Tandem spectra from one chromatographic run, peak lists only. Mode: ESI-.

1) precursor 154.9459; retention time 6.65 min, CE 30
mz,intensity
154.946,999
72.991,69
106.536,13
137.303,13
84.450,13
129.061,12

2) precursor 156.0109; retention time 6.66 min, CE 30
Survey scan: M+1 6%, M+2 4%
mz,intensity
156.011,999
92.049,479
78.972,31
79.980,30

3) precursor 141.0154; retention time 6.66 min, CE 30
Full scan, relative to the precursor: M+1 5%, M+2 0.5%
mz,intensity
132.854,999
103.661,881
104.206,809
117.106,775

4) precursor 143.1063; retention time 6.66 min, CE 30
mz,intensity
143.107,999
79.464,499
131.005,458

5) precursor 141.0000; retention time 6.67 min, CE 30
mz,intensity
129.125,999
72.944,961
99.887,961
118.072,926
137.151,912
126.099,877
74.042,852
75.897,845
74.931,837

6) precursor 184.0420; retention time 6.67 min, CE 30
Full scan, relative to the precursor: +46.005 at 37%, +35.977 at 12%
mz,intensity
184.042,999
166.031,93
76.968,31
166.960,24
130.969,23
84.971,21
90.005,21

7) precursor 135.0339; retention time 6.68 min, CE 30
mz,intensity
70.901,999
70.008,975
82.539,926
106.257,915

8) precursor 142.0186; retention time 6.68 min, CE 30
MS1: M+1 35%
mz,intensity
116.311,999
74.015,997

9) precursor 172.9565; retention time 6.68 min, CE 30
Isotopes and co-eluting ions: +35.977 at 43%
mz,intensity
154.946,999
172.956,204

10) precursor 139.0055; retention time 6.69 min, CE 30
mz,intensity
96.958,999
139.005,382
107.207,77
118.717,77
112.569,73
90.226,72

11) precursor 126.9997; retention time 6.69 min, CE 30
mz,intensity
93.973,999
112.784,949

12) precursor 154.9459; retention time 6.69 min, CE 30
mz,intensity
154.946,999
72.992,60
103.305,15
90.671,13
109.171,13
103.490,13

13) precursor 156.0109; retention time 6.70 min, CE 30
mz,intensity
156.011,999
92.049,462
79.980,31

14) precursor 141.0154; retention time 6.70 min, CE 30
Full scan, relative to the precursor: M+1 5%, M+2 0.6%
mz,intensity
112.965,999
122.103,999
90.103,970
84.053,952
78.109,950
119.904,946
116.900,932
115.962,892
81.873,886
102.074,857

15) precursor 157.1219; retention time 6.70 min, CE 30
mz,intensity
157.122,999
113.925,859
98.937,215
93.052,111
75.007,51

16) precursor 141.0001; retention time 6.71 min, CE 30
mz,intensity
92.942,999
75.110,923
93.092,919
80.959,869
111.079,845
100.935,769

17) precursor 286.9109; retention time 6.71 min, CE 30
mz,intensity
232.923,999
214.912,66

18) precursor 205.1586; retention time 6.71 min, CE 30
mz,intensity
205.158,999
203.181,18
147.026,16
104.863,15
94.125,15
99.872,13

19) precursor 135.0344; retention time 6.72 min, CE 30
mz,intensity
107.360,999
122.413,969
115.410,964
100.703,920

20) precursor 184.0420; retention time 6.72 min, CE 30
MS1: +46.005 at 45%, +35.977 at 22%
mz,intensity
184.042,999
166.031,109
94.979,33
76.969,22

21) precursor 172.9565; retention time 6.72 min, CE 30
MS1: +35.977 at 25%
mz,intensity
154.946,999
172.956,204

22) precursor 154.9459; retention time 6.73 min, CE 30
mz,intensity
154.946,999
72.991,56
151.093,17
114.170,15
115.438,14
152.424,13
74.562,13

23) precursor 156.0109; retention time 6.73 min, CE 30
mz,intensity
156.011,999
92.049,508
79.980,36
78.972,31

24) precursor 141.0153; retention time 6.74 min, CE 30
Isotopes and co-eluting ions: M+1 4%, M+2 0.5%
mz,intensity
137.673,999
94.222,964
71.384,920

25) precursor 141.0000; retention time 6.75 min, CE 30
mz,intensity
98.955,999
131.463,720
133.593,703

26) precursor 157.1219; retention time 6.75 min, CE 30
mz,intensity
157.122,999
113.925,753
98.937,226
93.052,123
75.007,65
96.975,46
113.096,38

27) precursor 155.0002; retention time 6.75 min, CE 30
mz,intensity
72.991,999
75.640,248
151.708,195
89.357,194
141.097,191

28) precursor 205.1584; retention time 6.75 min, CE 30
mz,intensity
205.158,999
160.096,15
132.467,13
76.995,13

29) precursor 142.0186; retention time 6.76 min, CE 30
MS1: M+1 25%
mz,intensity
78.974,999
129.033,995
71.043,938
84.016,916
128.943,897
109.843,880
83.892,877
75.997,860
96.946,810

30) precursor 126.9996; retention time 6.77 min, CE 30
mz,intensity
70.378,999

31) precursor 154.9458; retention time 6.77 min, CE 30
mz,intensity
154.946,999
72.991,72
140.178,14

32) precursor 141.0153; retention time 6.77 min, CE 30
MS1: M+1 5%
mz,intensity
101.614,999
76.227,841

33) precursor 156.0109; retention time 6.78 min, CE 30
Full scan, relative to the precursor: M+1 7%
mz,intensity
156.011,999
92.049,421
78.972,29

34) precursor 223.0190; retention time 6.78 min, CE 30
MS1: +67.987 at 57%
mz,intensity
141.015,999
203.178,66
179.111,52

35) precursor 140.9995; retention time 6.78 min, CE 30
mz,intensity
138.295,999
71.460,859

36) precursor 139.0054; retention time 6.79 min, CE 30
mz,intensity
96.958,999
139.005,303
113.983,52
76.718,49

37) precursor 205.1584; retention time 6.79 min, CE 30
mz,intensity
205.158,999
202.993,15
95.964,14
78.049,13

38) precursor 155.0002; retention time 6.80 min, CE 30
mz,intensity
72.991,999
86.311,245

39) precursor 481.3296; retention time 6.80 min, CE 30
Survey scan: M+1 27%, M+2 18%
mz,intensity
203.189,999
79.129,811
103.785,774
239.993,761
194.605,707
91.016,686
119.377,684

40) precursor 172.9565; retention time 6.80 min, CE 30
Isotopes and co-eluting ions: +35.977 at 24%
mz,intensity
154.946,999
172.956,201

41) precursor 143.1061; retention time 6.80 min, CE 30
mz,intensity
143.106,999
126.851,520
100.011,477

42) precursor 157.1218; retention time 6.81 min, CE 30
mz,intensity
157.122,999
113.925,788
98.937,211
75.007,148
93.052,117
89.023,52

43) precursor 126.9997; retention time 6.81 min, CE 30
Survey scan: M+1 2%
mz,intensity
70.988,999
76.816,957

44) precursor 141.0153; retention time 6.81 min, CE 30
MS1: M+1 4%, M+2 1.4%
mz,intensity
128.637,999
94.412,916

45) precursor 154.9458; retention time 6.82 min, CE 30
mz,intensity
154.946,999
72.991,52
110.059,11

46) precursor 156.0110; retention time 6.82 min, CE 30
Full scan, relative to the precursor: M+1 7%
mz,intensity
156.011,999
92.049,478
79.980,35
78.972,28

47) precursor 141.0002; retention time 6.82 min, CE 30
mz,intensity
121.028,999

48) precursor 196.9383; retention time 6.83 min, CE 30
mz,intensity
154.945,999
176.927,892
152.867,753
134.884,673

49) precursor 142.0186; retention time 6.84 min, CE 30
mz,intensity
89.044,999
74.483,830
86.834,802
83.333,784

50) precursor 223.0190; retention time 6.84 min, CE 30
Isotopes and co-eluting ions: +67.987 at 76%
mz,intensity
141.015,999
197.252,188
197.231,78

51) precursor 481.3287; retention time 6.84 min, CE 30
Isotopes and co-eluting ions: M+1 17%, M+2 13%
mz,intensity
201.343,999
149.105,554
106.927,493
198.359,485
133.206,436
150.666,430

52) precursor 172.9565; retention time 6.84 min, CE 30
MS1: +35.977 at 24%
mz,intensity
154.946,999
172.956,206

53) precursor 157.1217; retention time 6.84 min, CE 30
mz,intensity
157.122,999
113.925,870
98.937,202
93.052,111
75.007,103
113.096,63
89.023,49

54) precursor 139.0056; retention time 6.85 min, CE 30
mz,intensity
96.959,999
139.005,286

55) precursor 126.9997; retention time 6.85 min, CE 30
mz,intensity
103.149,999
90.849,869

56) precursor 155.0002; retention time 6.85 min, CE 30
mz,intensity
72.991,999
71.994,213
101.957,206
115.872,205

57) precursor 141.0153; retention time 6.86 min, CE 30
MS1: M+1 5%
mz,intensity
121.043,999
114.944,980
98.964,928
74.100,845

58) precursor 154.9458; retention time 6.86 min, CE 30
mz,intensity
154.946,999
72.991,72
149.321,16
82.333,15

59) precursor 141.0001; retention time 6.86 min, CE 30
mz,intensity
74.890,999
118.355,982
95.422,949
121.478,923

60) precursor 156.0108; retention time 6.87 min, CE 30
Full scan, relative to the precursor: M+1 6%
mz,intensity
156.011,999
92.049,485

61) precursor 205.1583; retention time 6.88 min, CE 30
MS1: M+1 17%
mz,intensity
205.158,999
197.240,99
107.904,16
169.027,16

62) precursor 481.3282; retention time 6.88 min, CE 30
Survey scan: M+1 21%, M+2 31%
mz,intensity
391.233,999
203.193,858
123.076,848
313.814,682

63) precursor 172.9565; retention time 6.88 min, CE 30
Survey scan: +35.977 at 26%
mz,intensity
154.946,999
172.956,217

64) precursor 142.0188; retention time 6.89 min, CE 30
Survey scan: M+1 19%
mz,intensity
116.966,999
130.742,955
73.919,922

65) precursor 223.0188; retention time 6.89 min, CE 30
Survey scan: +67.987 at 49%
mz,intensity
141.015,999
141.052,72
201.759,68

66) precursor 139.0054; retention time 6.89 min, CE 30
mz,intensity
96.959,999
139.006,406
91.864,69
79.956,67

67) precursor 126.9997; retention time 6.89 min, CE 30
mz,intensity
88.016,999
113.528,895
79.682,888

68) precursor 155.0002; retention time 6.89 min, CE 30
mz,intensity
72.992,999
131.897,283
93.023,281
102.986,268
91.869,264
108.997,258
120.094,252

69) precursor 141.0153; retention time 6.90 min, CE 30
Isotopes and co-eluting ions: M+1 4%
mz,intensity
121.816,999
82.425,980

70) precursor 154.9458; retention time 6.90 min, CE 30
mz,intensity
154.946,999
72.991,61
125.062,15
132.323,15

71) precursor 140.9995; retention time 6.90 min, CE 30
mz,intensity
74.619,999

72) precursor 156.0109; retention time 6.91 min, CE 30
mz,intensity
156.011,999
92.049,474
79.980,33

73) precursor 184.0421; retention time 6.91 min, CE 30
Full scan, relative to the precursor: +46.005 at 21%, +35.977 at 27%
mz,intensity
184.042,999
166.031,107
94.979,42
76.969,36
96.103,19
173.038,18

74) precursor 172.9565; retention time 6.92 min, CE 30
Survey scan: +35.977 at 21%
mz,intensity
154.946,999
172.957,204

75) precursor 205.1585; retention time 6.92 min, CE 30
mz,intensity
205.159,999
201.573,20
89.838,19
99.070,15
71.519,14

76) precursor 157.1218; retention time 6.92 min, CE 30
mz,intensity
157.122,999
113.925,736
98.938,144
93.052,135
75.007,115

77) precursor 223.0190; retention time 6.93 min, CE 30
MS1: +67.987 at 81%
mz,intensity
141.015,999
201.945,74
99.005,56

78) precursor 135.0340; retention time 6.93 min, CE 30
mz,intensity
110.428,999
115.707,864
110.407,797
79.361,735

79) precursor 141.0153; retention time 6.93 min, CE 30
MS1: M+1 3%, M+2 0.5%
mz,intensity
88.008,999
103.409,937

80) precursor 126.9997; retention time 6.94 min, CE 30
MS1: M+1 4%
mz,intensity
75.416,999
116.257,985

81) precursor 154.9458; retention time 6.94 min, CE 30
mz,intensity
154.946,999
72.991,69
149.947,14
135.071,12
89.956,12

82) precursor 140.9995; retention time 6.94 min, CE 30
mz,intensity
140.346,999

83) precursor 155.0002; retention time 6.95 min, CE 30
mz,intensity
72.991,999
97.520,172
70.264,165
83.949,158

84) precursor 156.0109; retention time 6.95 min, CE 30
mz,intensity
156.011,999
92.049,453
79.979,31

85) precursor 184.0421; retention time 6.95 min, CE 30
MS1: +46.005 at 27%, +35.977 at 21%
mz,intensity
184.042,999
166.031,87
76.968,34
94.979,32
182.026,27

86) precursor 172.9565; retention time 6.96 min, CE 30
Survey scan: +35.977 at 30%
mz,intensity
154.946,999
172.956,201

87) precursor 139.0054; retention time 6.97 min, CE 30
mz,intensity
96.958,999
139.005,303
99.727,47
71.301,43
114.967,42

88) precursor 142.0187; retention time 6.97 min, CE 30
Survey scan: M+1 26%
mz,intensity
80.078,999

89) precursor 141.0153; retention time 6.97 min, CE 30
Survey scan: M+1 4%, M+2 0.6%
mz,intensity
139.086,999
96.951,894

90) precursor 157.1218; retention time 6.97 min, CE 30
mz,intensity
157.122,999
113.925,788
98.938,197
93.053,117
89.023,61
75.007,57
113.096,36
140.082,32

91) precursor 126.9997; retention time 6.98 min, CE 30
mz,intensity
79.810,999
77.639,912

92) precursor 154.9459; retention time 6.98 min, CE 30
mz,intensity
154.946,999
72.991,68
140.291,14
94.183,13
100.682,13
102.745,12

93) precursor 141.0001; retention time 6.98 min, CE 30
mz,intensity
109.040,999
87.036,959
99.083,841
108.024,841
115.109,768
118.855,698
70.988,674

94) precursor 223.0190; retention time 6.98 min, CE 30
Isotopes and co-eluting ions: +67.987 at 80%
mz,intensity
141.015,999
141.051,50
99.005,47
183.792,45
126.866,43
203.186,41

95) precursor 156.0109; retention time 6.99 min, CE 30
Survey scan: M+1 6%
mz,intensity
156.011,999
92.049,449
79.980,34

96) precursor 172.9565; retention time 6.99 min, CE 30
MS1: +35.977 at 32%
mz,intensity
154.946,999
172.956,205

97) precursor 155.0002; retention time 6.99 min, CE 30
mz,intensity
72.992,999

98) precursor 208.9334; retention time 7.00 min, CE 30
mz,intensity
127.000,999
203.181,129
141.015,127
154.946,120
76.968,100
172.956,100
185.779,86

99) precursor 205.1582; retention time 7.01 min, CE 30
mz,intensity
205.158,999
196.937,15
101.128,14

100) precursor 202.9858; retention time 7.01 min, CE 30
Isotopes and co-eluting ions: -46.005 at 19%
mz,intensity
174.991,999
160.975,380
202.986,318
160.090,56
121.028,55

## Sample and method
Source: Homo sapiens
Acquired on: Thermo Q Exactive Plus Orbitrap
Preparation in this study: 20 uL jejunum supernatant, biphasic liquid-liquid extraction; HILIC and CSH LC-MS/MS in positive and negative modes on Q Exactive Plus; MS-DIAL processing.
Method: CSH, negative mode
Material: jejunum lumen supernatant
Time: time point 2
Run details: factor: Time point 2
Data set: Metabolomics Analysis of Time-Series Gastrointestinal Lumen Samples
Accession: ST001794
